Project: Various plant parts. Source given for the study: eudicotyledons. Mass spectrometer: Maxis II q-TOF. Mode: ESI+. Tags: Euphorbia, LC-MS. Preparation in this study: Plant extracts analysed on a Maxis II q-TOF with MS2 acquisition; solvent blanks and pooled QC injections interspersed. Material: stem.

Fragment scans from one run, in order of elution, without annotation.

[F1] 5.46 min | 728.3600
88.0764 3
106.0278 3
124.0383 33
125.0415 3
149.0943 3
161.0937 3
173.1360 3
251.1749 5
261.1626 3
269.1879 3
279.1717 41
280.1722 6
297.1826 19
298.1942 5
339.1924 7
367.2235 4
385.2312 4
402.2083 7
410.2285 3
420.2372 6
427.2470 16
428.2580 3
438.2247 3
462.2227 3
463.2333 2
480.2339 3
480.2762 3
550.2756 12
550.2831 10
551.2783 3
568.2907 4
610.2913 6
670.3202 100
671.3265 36
672.3184 7
726.2822 11

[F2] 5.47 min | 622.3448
83.0497 28
107.0496 13
109.1002 10
157.1010 7
161.0942 11
173.0946 8
213.1240 8
241.1580 8
251.1759 15
255.1373 6
269.1891 34
270.1890 8
279.1725 46
280.1749 8
287.2000 8
295.1632 9
297.1847 100
298.1855 23
313.1751 8
315.1914 52
329.2076 11
339.1886 6
357.2068 12
367.2216 7
385.2319 14
397.2305 12
403.2420 15
415.2353 6
463.2611 11
485.2834 7
503.2950 9
545.3074 20
546.3052 9
563.3266 6
587.3201 30
588.3244 11

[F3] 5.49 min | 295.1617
129.0707 14
133.0961 14
143.0833 15
145.1008 24
161.0948 13
183.1216 32
184.1188 11
187.1090 12
193.0956 12
196.1235 19
207.1100 42
209.0977 33
209.1295 16
211.1201 12
223.1118 15
223.1457 20
225.1416 12
234.1425 15
235.1121 34
236.1153 36
236.1624 15
237.1258 36
247.1452 14
249.1244 18
249.1617 79
250.1332 12
250.1645 12
251.1429 61
252.1427 11
262.1382 26
263.1460 14
265.1573 78
266.1609 15
267.1714 65
277.1568 100
278.1650 26

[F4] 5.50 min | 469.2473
83.0508 2
97.0644 22
97.0824 4
98.0671 3
145.1029 2
147.0781 2
159.0815 3
177.0892 3
181.1026 3
183.1147 9
211.1096 3
226.1295 3
239.1033 2
249.1559 2
250.1614 2
253.1509 3
265.1576 4
267.1734 16
268.1737 5
277.1566 13
280.1488 3
282.1699 2
285.1882 3
295.1689 100
295.2061 8
296.1704 26
297.1764 3
313.1754 22
314.1803 4
337.1782 2
367.2216 2
409.2346 6
410.2354 3
427.2269 2
453.3286 2
469.2466 12

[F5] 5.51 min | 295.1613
83.0887 9
145.1014 29
149.0593 9
161.0917 14
169.0956 9
171.1244 8
183.1112 30
194.1055 9
195.0793 11
197.0964 13
203.1024 9
207.1153 31
209.0870 11
209.1299 17
219.0727 10
221.1289 20
224.1218 9
232.1299 9
234.1398 13
235.1092 26
235.1460 28
236.1552 9
237.1178 15
237.1525 22
249.1271 15
249.1615 44
251.1416 50
252.1470 13
259.1520 12
262.1428 20
264.1468 13
265.1585 50
267.1714 36
268.1730 13
277.1567 100
278.1616 29

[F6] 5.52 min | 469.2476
97.0651 14
121.1033 3
149.0978 2
159.0817 5
161.0968 2
169.1026 1
181.0993 2
183.1152 7
197.0979 2
205.1884 2
211.1056 3
213.1409 2
227.1424 2
239.1031 4
239.1302 2
239.1356 2
251.1369 3
253.1524 3
254.1687 2
265.1626 2
267.1708 12
268.1759 5
271.1678 3
277.1561 11
278.1675 2
280.1544 3
282.1675 2
285.1844 6
295.1677 100
296.1687 14
313.1765 16
314.1755 2
409.2214 2
409.2520 2
427.2470 3
469.2539 17

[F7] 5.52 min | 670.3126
106.0288 8
124.0394 66
131.0489 13
173.1313 9
209.1311 9
223.1475 10
251.1786 30
252.1810 6
261.1622 12
269.1886 23
279.1738 100
280.1762 22
297.1839 66
298.1868 13
315.1936 10
339.1941 16
357.2047 8
357.2377 7
367.2258 11
385.2361 7
402.2059 18
410.2307 11
420.2154 21
427.2460 26
428.2500 7
445.2563 11
462.2259 13
480.2389 13
540.2590 8
550.2789 23
551.2815 8
568.2883 11
593.3104 11
595.2899 16
610.3004 11
670.3222 73

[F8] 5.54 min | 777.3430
95.0884 10
105.0331 100
106.0266 14
124.0376 67
169.0982 11
181.0727 9
239.1706 10
249.1685 9
267.1700 26
277.1535 53
295.1693 50
313.1730 21
351.1883 12
355.1804 15
391.2107 15
400.1870 15
418.2059 11
429.2219 11
436.2290 11
478.2133 17
496.2323 17
538.2397 9
540.2369 10
552.2540 16
582.2390 22
587.2831 11
598.2502 9
600.2621 12
674.2216 15
674.2990 18
675.2797 23
676.2838 9
716.2995 44
717.3060 19
734.2427 23
735.2505 9

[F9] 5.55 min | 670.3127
105.0331 12
106.0289 9
124.0391 70
131.0490 30
171.1155 7
173.0950 11
173.1311 11
201.0908 7
209.1305 9
223.1459 12
251.1785 33
261.1620 11
269.1887 29
279.1732 100
280.1767 21
297.1839 84
298.1873 16
311.1996 7
315.1939 15
339.1935 17
357.2047 14
357.2354 9
367.2254 8
402.2046 15
410.2309 10
420.2156 18
427.2450 19
445.2543 15
462.2247 10
480.2368 10
550.2770 15
568.2871 8
593.3098 17
595.2881 24
610.3007 8
670.3207 32

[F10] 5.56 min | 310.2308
107.0492 25
108.0530 2
149.0592 38
150.0625 4
163.1122 1
181.0851 100
182.0888 12
219.1721 1
237.1470 21
238.1496 4

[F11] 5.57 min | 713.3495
83.0480 21
88.0800 44
105.0327 100
109.1059 48
131.0463 45
171.1164 19
221.1315 20
239.1057 19
249.1612 38
267.1718 77
277.1566 76
279.1712 89
280.1719 23
285.1825 40
295.1706 67
297.1813 28
298.1922 30
313.1743 31
337.1767 55
373.2155 21
383.2134 20
417.1977 45
418.2093 22
435.2164 22
445.2657 22
459.2053 21
477.2285 48
509.2584 20
610.2926 25
637.2676 20
637.3040 26
638.3067 26
639.2845 30
670.3224 93
671.3186 32
711.3777 62

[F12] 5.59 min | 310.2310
107.0491 27
108.0516 2
149.0596 40
150.0622 4
163.1080 1
181.0853 100
182.0884 12
237.1472 21
238.1501 3
310.2356 2

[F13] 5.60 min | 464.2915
121.1061 2
125.0964 2
133.0999 2
139.1134 3
145.1010 2
147.1142 5
159.1144 2
161.0969 4
161.1171 2
175.1108 20
176.1136 3
187.1076 2
193.1215 3
197.1329 2
201.1269 2
203.1046 4
225.1627 3
241.1586 2
243.1372 7
243.1689 4
244.1483 2
253.1933 3
271.2043 11
281.1858 11
289.2130 3
299.1977 100
300.2012 24
301.2094 3
317.2081 9
318.2088 2
359.2151 7
387.2498 62
388.2541 22
389.2510 2
447.2701 28
448.2773 11

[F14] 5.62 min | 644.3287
105.0332 55
107.0488 10
109.0998 8
121.1012 7
161.0953 7
173.1322 9
213.1261 9
223.1441 7
239.1399 6
241.1193 6
241.1567 7
251.1779 16
255.1370 8
269.1878 36
270.1916 7
279.1734 43
280.1737 10
287.1995 7
297.1823 100
298.1856 21
315.1928 45
316.1946 9
329.2088 10
357.2019 14
357.2374 7
367.2213 7
385.2324 14
403.2443 14
419.2188 22
437.2287 10
463.2668 14
525.2823 8
567.2904 19
585.3033 11
609.3032 34
610.3077 12

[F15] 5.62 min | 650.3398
83.0496 39
88.0763 14
109.0990 8
161.0961 8
173.0952 9
173.1302 10
201.0936 6
213.1256 10
215.1404 6
223.1443 16
241.1582 13
251.1797 23
253.1581 9
261.1586 8
269.1876 29
279.1731 85
280.1742 16
297.1832 100
298.1880 18
311.1985 10
315.1942 22
339.1929 11
343.2225 10
353.2083 16
357.2025 14
371.2194 13
379.2160 9
397.2372 26
398.2343 8
413.2270 8
431.2410 12
471.2653 7
513.2854 9
573.3022 93
574.3083 32
650.3472 26

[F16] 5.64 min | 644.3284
105.0332 58
107.0491 14
109.0998 8
135.1154 8
161.0947 9
173.0941 10
173.1297 7
213.1260 9
223.1461 6
241.1575 9
251.1787 15
255.1352 7
269.1874 30
270.1934 6
279.1726 37
280.1737 10
297.1827 100
298.1865 24
311.1978 6
315.1929 42
316.1986 10
329.2072 10
357.2050 14
385.2335 14
403.2457 16
419.2196 23
420.2236 7
437.2294 12
445.2539 6
463.2662 13
525.2804 10
567.2917 15
568.2919 7
585.2994 10
609.3047 35
610.3039 14

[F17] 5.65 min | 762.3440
102.0912 4
124.0386 27
147.0795 4
171.1171 3
228.0676 3
251.1753 8
261.1595 4
269.1897 6
279.1722 24
279.2047 3
280.1691 7
293.1750 4
295.1642 3
297.1863 15
298.1829 7
312.2011 4
315.1947 3
339.1924 10
357.2060 6
399.2140 16
400.2187 4
402.2030 8
410.2251 4
420.2152 9
459.2283 3
462.2110 3
522.2552 19
523.2484 6
540.2719 5
582.2703 3
587.2953 5
644.2801 5
704.3036 100
704.4052 3
705.2939 33
706.3063 4

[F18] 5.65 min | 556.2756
105.0328 52
107.0497 6
123.0804 5
131.0807 6
149.0939 5
159.0803 10
173.0951 27
173.1324 7
175.1084 5
191.1059 11
201.0895 27
201.1144 6
237.1252 5
239.1384 4
241.1191 6
241.1567 8
259.1323 9
269.1476 4
269.1876 26
279.1658 7
280.1764 4
287.1929 7
295.1627 8
297.1825 96
298.1869 11
313.1401 18
313.1712 9
314.1864 4
315.1925 39
316.1949 12
373.2029 7
391.2201 5
409.2376 6
419.2194 16
479.2393 100
480.2441 37

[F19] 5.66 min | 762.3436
102.0920 2
107.0893 2
124.0373 19
125.0388 3
159.1137 3
161.0933 3
173.0959 3
209.1337 3
223.1469 2
237.1597 2
251.1758 5
253.1960 2
261.1579 2
269.1854 2
279.1713 20
280.1718 4
297.1837 7
339.1924 14
339.2590 2
357.2075 2
399.2127 14
400.2162 4
401.2073 2
402.2127 2
403.1963 2
410.2281 3
417.2130 3
462.2248 3
522.2445 12
540.2617 3
582.2701 4
644.2943 2
704.3027 100
705.3051 37
705.4037 3
706.3060 11

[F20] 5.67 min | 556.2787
105.0331 63
106.0392 7
123.0779 10
145.0989 4
149.0965 5
159.0795 9
173.0950 27
173.1301 4
175.1107 9
191.1092 6
201.0901 32
202.0931 4
219.0982 6
233.1136 8
241.1158 7
241.1561 9
241.2033 4
259.1311 8
269.1860 27
270.1887 7
279.1762 9
287.1986 8
295.1634 6
297.1821 100
298.1837 26
313.1403 15
313.1737 14
315.1940 36
316.2032 10
329.2088 5
355.1472 5
357.2074 8
410.2421 6
419.2186 12
479.2402 89
480.2466 33

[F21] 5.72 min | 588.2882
105.0334 4
133.0879 3
133.0961 4
133.1002 3
147.0837 2
161.0949 2
173.1327 2
175.1105 5
187.1137 2
199.1093 2
203.1067 3
215.1030 10
227.1486 2
267.1695 2
271.2065 4
281.1872 6
291.2316 3
295.1658 8
296.1721 4
298.1780 2
299.1984 13
300.2038 3
313.1764 13
314.1804 4
317.1469 14
318.1547 2
335.1592 100
336.1636 22
353.1668 4
359.2147 2
395.1787 85
396.1839 22
397.1830 5
482.2538 2
509.2391 2
573.3997 2

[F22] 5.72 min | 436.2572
107.0847 5
119.0875 10
123.1146 7
135.0771 6
145.1004 9
147.1153 10
149.0913 5
155.0663 9
161.0941 8
163.0732 6
163.1099 9
175.1104 9
187.1082 6
189.1261 6
191.1060 8
199.1465 6
203.1071 9
203.1388 5
211.1483 7
219.1422 5
225.1608 7
239.1412 40
241.1651 8
241.1946 6
253.1908 8
257.1535 18
271.2048 8
281.1867 29
299.1972 100
300.2018 14
317.2067 29
318.2138 9
359.2190 52
360.2180 10
419.2382 54
420.2775 6

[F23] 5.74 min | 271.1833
71.0845 3
85.9837 3
86.0593 3
99.0441 100
100.0494 12
113.0537 2
127.0455 5
137.1014 2
141.0527 23
141.1272 3
152.0010 3
160.1211 2
172.1153 3
179.1039 3
185.0020 3
195.1334 3
197.0514 2
209.1243 2
210.9656 5
211.0462 2
211.8961 2
219.1746 3
219.1982 2
225.1032 3
226.1723 2
235.1997 2
237.0907 3
237.1581 2
239.1460 1
241.1272 2
252.1626 2
255.1546 2

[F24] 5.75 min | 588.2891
105.0317 3
123.0811 2
133.0642 2
147.1143 3
173.1320 2
175.1084 4
177.1119 2
215.1036 8
215.1348 2
216.1028 2
225.1274 3
243.1313 2
253.1623 2
267.1743 2
271.1941 2
272.2094 3
281.1890 8
295.1695 12
296.1675 4
297.1687 3
299.1977 15
300.2004 5
313.1761 13
314.1785 3
317.1489 17
318.1579 3
335.1595 100
336.1650 23
336.2005 2
353.1720 4
395.1800 100
396.1840 27
397.1855 7
481.2556 3
573.3970 2
588.2972 73

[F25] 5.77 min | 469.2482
97.0644 17
119.0871 1
121.1011 1
147.0796 1
159.0777 2
161.0955 2
171.0798 1
171.1177 1
183.1156 8
209.1317 2
211.1100 2
213.1259 2
225.1253 2
237.1204 1
239.1042 4
239.1788 2
249.1610 2
253.1182 1
253.1580 3
265.1561 4
267.1725 16
268.1724 2
277.1563 11
278.1559 2
280.1496 2
285.1852 3
295.1672 100
296.1707 24
297.1750 2
313.1778 31
314.1804 4
355.1915 1
409.2298 4
410.2421 2
427.2453 4
469.2549 3

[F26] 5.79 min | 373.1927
143.0783 4
147.0789 3
159.0808 6
161.0946 12
163.1109 5
171.0808 2
173.0942 4
185.0815 8
187.1104 4
189.0897 15
190.0935 2
199.1096 6
201.1271 3
211.1111 6
225.1260 4
227.1421 7
229.1202 2
239.1054 3
243.1362 3
249.1639 2
253.1182 7
255.1342 2
267.1733 10
268.1752 3
271.1307 4
277.1554 11
279.1356 2
283.1662 3
285.1821 6
295.1671 54
296.1701 11
313.1781 100
314.1809 20
315.1837 3
337.1777 4
355.1881 3

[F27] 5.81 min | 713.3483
75.0364 3
88.0762 77
105.0322 15
123.0806 3
124.0370 4
131.0510 9
150.1003 3
171.0790 3
173.1340 4
191.0975 3
191.1414 3
199.1114 5
213.1219 4
227.1781 3
267.1165 5
267.1722 8
277.1556 3
279.1684 5
295.1657 8
297.1896 5
313.1803 15
334.2012 3
401.1798 3
409.0984 3
498.2529 3
533.3832 3
570.3414 3
577.3165 3
587.2991 4
588.3160 11
619.8936 3
637.2924 4
639.2902 3
652.2616 4
711.3870 9
713.3565 100

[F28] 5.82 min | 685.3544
105.0330 56
107.0510 21
109.0985 15
120.9834 15
124.0418 52
131.0484 53
132.0490 13
161.1012 11
173.0971 11
211.1416 15
213.1205 15
227.1901 11
229.1460 13
233.1142 15
251.1787 28
267.1786 18
269.1905 26
279.1543 16
279.1753 13
280.1759 25
283.1606 11
287.2127 11
295.1662 32
297.1855 100
298.1902 24
315.1905 22
316.2037 11
357.2521 14
420.2152 13
463.2486 11
606.3113 22
607.3066 19
609.2988 14
610.3337 12
624.3176 16
683.2929 76

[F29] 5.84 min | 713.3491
75.0192 2
83.0597 2
88.0765 48
102.1047 3
105.0342 7
124.0331 2
125.1003 3
126.0649 2
147.0883 3
158.9161 2
162.0160 2
164.1103 2
177.1303 2
179.0988 2
203.1056 2
261.1693 2
267.1642 5
277.1549 4
279.1745 5
285.1893 3
286.1899 2
295.1704 11
297.1804 5
313.1763 15
320.2211 3
321.2428 2
331.1896 5
355.1945 3
373.2047 3
403.2432 2
577.2686 2
587.2967 9
637.3157 3
639.3302 3
656.3061 6
713.3588 100

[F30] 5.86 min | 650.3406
83.0499 44
88.0762 10
173.0958 13
173.1319 7
183.0786 5
199.1091 5
209.1313 7
213.1260 7
223.1106 6
223.1474 10
241.1203 5
241.1573 9
251.1783 23
253.1562 6
261.1638 6
269.1868 24
279.1732 75
280.1758 13
297.1832 97
298.1870 19
311.1985 8
315.1932 17
339.1958 10
343.2220 9
353.2097 13
357.2067 14
371.2194 14
379.2273 8
397.2376 21
413.2276 11
431.2424 5
471.2706 9
513.2801 10
573.3041 100
574.3057 33
575.3073 5

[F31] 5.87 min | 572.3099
105.0334 46
106.0355 6
107.0489 8
135.1180 7
163.1091 6
173.1300 6
175.1100 8
175.1487 7
193.1579 6
197.1310 6
225.1246 8
225.1640 7
253.1945 25
255.1724 7
257.1527 8
263.1749 5
271.2039 24
272.2057 6
281.1873 71
282.1908 16
299.1990 100
300.2017 20
313.1772 12
313.2100 8
317.2072 20
331.1875 24
331.2289 9
332.1918 6
355.2238 6
373.2318 12
391.2460 6
433.2552 15
453.2261 38
454.2367 6
537.2838 24
538.2889 7

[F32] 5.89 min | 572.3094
105.0331 42
107.0485 6
121.0996 7
133.1009 5
135.1171 6
171.1179 5
173.1316 5
175.1120 7
175.1484 7
177.0907 7
193.1589 7
225.1635 7
243.1766 7
253.1921 28
254.1968 5
257.1505 5
271.2036 27
281.1882 70
282.1916 15
285.1839 7
295.1682 5
299.1989 100
300.2025 22
313.1750 14
313.2148 8
317.2092 20
331.1880 21
331.2292 5
332.1948 5
373.2380 13
391.2481 8
433.2547 11
453.2239 28
454.2245 7
537.2806 26
538.2886 8

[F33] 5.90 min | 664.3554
83.0501 31
173.0935 9
173.1305 9
209.1301 5
213.1279 5
215.1045 6
223.1110 6
223.1475 11
239.1424 5
241.1211 5
241.1557 6
251.1778 24
253.1562 5
261.1592 6
269.1889 23
270.1913 6
279.1720 74
280.1770 16
297.1836 85
298.1874 16
311.2012 10
315.1956 11
331.1494 5
339.1926 23
340.1926 5
357.2030 31
357.2337 12
367.2241 14
385.2354 9
427.2470 12
439.2461 5
445.2552 13
487.2700 15
587.3186 100
588.3226 39
589.3234 6

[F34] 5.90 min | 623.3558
97.0644 9
137.0956 2
159.0795 4
161.0927 2
173.0977 3
183.1163 5
189.0891 4
199.1116 3
225.1297 2
239.1083 2
249.1673 4
251.1393 2
253.1270 2
253.1678 3
265.1564 4
267.1708 11
267.1966 2
269.1877 2
277.1569 11
278.1661 3
285.1891 3
295.1674 100
296.1730 13
297.1841 5
313.1790 61
314.1798 5
337.1797 7
338.1742 7
339.1800 10
355.1866 4
356.1890 5
357.1998 3
373.1987 26
374.2069 4
409.2309 3
417.2053 3

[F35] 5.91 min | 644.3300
105.0334 52
107.0491 10
109.1007 7
161.0957 8
173.0956 7
173.1317 7
213.1258 6
251.1774 14
255.1369 7
269.1885 34
270.1928 8
279.1721 38
280.1757 8
287.1996 8
297.1836 100
298.1855 21
315.1940 44
316.1967 9
329.2097 10
357.2038 17
357.2356 8
367.2262 7
385.2351 15
403.2452 15
419.2198 24
420.2224 6
437.2307 13
445.2564 8
463.2652 16
507.2720 8
525.2811 11
567.2921 22
568.2931 7
585.3027 12
609.3045 46
610.3074 18

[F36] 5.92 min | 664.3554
83.0497 31
171.1151 7
173.0949 12
173.1305 9
183.0804 6
187.1105 5
199.1120 6
201.0897 5
213.1258 7
223.1082 6
223.1485 9
239.1411 5
241.1568 5
251.1774 24
253.1565 5
261.1591 9
269.1873 26
270.1909 5
279.1728 71
280.1757 16
297.1832 80
298.1872 17
311.1979 12
315.1946 13
339.1927 21
340.1968 5
357.2035 33
358.2087 10
367.2249 14
385.2349 11
427.2455 10
445.2578 15
487.2663 15
587.3183 100
588.3222 36
589.3280 9

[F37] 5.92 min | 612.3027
106.0287 17
109.1009 4
124.0390 100
125.0416 8
145.1010 6
161.1325 4
173.0943 5
173.1310 4
175.1462 5
183.1160 5
185.0964 5
187.1121 4
197.1305 5
211.1094 5
211.1468 4
225.1243 8
225.1623 10
239.1410 5
253.1560 4
253.1926 33
254.1958 5
263.1814 7
271.2047 13
281.1880 83
282.1917 20
299.1978 40
300.2033 7
359.2587 4
376.2242 5
404.2202 25
405.2255 8
422.2308 32
423.2339 8
482.2856 7
510.2824 5
552.2933 11

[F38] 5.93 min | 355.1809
121.1012 9
137.0947 6
143.0878 7
145.0645 9
147.0784 9
159.0837 7
161.0975 9
173.1311 6
185.0906 6
187.1109 8
189.0926 6
189.1213 5
201.1252 12
209.1334 6
211.1102 9
226.1026 7
226.1241 7
239.1044 9
239.1441 7
243.1394 8
249.1591 8
253.1200 18
253.1590 8
254.1316 5
267.1703 13
271.1329 24
277.1584 7
279.1373 7
285.1835 9
295.1684 72
296.1676 9
297.1449 10
313.1790 100
313.2243 7
314.1815 21
337.1776 12

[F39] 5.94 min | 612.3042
106.0285 17
121.1015 4
124.0391 100
125.0428 9
159.1167 5
161.1314 5
173.0957 6
175.1104 4
175.1475 5
183.1142 4
197.1321 6
199.1095 4
211.1107 6
211.1465 6
225.1267 9
225.1624 12
239.1418 8
253.1931 34
254.1975 8
263.1784 5
271.2042 16
281.1887 90
282.1916 20
299.1993 47
300.2021 10
369.2379 4
404.2198 39
405.2248 11
422.2304 40
423.2363 10
464.2390 5
482.2807 11
492.2739 4
510.2821 7
552.2961 15
553.2972 6

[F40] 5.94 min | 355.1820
93.0742 6
107.0855 7
121.1017 6
135.0757 6
159.0783 13
159.1142 8
161.1010 10
163.1081 6
171.1154 10
172.0886 6
183.1100 10
187.1108 7
189.0883 7
198.1023 6
199.1093 16
201.1328 7
211.1091 9
225.1246 13
227.1047 9
227.1444 10
235.1072 8
253.1192 25
253.1599 6
257.1141 6
262.1269 10
267.1748 17
271.1365 24
272.1321 7
277.1573 13
285.1857 7
295.1682 74
296.1695 12
313.1783 100
314.1794 29
337.1780 6
355.1786 13
